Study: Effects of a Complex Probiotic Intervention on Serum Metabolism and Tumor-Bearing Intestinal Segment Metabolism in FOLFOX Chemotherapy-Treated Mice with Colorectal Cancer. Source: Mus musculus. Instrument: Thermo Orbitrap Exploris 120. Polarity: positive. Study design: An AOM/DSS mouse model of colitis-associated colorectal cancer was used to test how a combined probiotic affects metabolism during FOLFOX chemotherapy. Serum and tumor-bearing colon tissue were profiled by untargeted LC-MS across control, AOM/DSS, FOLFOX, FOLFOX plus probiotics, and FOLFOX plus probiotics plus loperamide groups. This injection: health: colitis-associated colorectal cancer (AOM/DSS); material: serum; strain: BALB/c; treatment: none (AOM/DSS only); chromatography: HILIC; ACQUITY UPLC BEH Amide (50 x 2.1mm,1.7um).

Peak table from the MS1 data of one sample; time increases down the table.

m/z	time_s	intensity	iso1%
266.160	256	2.1e5	-
304.162	256	7.5e4	-
290.146	256	4.8e4	-
253.203	257	6.8e4	-
347.151	257	6.5e4	-
156.068	258	1.0e5	-
429.211	258	5.8e4	-
597.786	259	1.7e5	52
272.172	260	5.3e4	-
551.239	260	6.8e4	-
469.107	260	5.2e4	-
140.093	262	4.2e5	-
369.225	262	5.0e4	-
156.949	263	9.2e4	-
198.135	263	6.8e4	-
269.115	263	5.0e4	-
158.104	264	7.1e4	-
107.967	264	6.4e4	-
144.928	264	5.6e4	-
255.134	265	2.1e5	-
156.069	265	1.3e5	-
404.176	265	1.3e5	-
128.954	265	7.7e4	-
172.923	265	6.2e4	-
332.193	267	8.4e4	-
239.139	267	7.5e4	-
239.187	267	6.7e4	-
337.172	268	1.3e6	12
225.124	268	4.8e5	13
712.832	268	1.3e5	72
662.308	268	1.2e5	77
295.150	268	1.7e5	-
257.100	270	5.2e4	-
783.335	272	1.4e5	81
791.847	272	8.2e4	-
233.150	273	7.1e5	-
178.059	273	1.1e5	-
156.090	273	4.9e4	-
820.869	274	1.6e6	82
770.345	274	4.3e5	68
831.860	274	2.6e5	85
861.385	274	2.1e5	83
205.118	274	1.2e5	-
219.134	274	7.1e4	-
263.160	274	6.6e4	-
781.336	274	6.5e4	-
839.847	274	6.4e4	72
842.850	274	6.3e4	-
252.157	274	5.5e4	-
110.071	275	1.6e6	-
359.125	276	1.9e5	18
909.910	276	1.0e5	85
291.155	276	1.0e5	-
266.173	276	9.8e4	-
402.098	276	7.1e4	-
318.203	276	6.8e4	-
297.023	276	5.7e4	-
200.041	276	4.7e4	-
898.920	276	9.5e5	95
606.943	276	2.8e5	84
599.615	276	2.3e5	83
281.049	276	1.8e5	-
848.395	276	1.7e5	101
375.099	276	1.3e5	-
386.124	276	8.4e4	-
430.162	276	8.2e4	-
288.088	276	6.3e4	-
1096.039	276	6.1e4	-
304.162	277	8.0e5	12
982.989	277	2.4e5	-
982.739	277	2.3e5	79
982.488	277	1.1e5	-
977.243	277	1.1e5	76
977.494	277	9.9e4	-
1093.791	277	9.8e4	-
239.001	277	8.2e4	-
988.485	277	6.7e4	-
969.706	277	5.9e4	-
184.073	278	2.8e6	5
262.051	278	3.4e5	8
1093.542	278	1.3e5	-
884.389	278	1.1e5	86
206.055	278	1.0e5	-
971.375	278	9.5e4	-
247.165	278	8.5e4	-
1098.163	278	5.9e4	-
316.979	278	5.5e4	-
217.155	279	1.3e5	-
1092.292	279	1.1e5	-
275.160	279	7.9e4	-
1093.916	279	7.4e4	74
1091.915	279	6.8e4	205
971.265	279	6.7e4	-
446.136	279	5.6e4	-
1098.413	279	5.6e4	-
1091.789	279	4.9e4	-
293.171	280	1.6e5	-
1090.417	280	9.5e4	-
1095.665	280	9.3e4	69
307.150	280	9.0e4	-
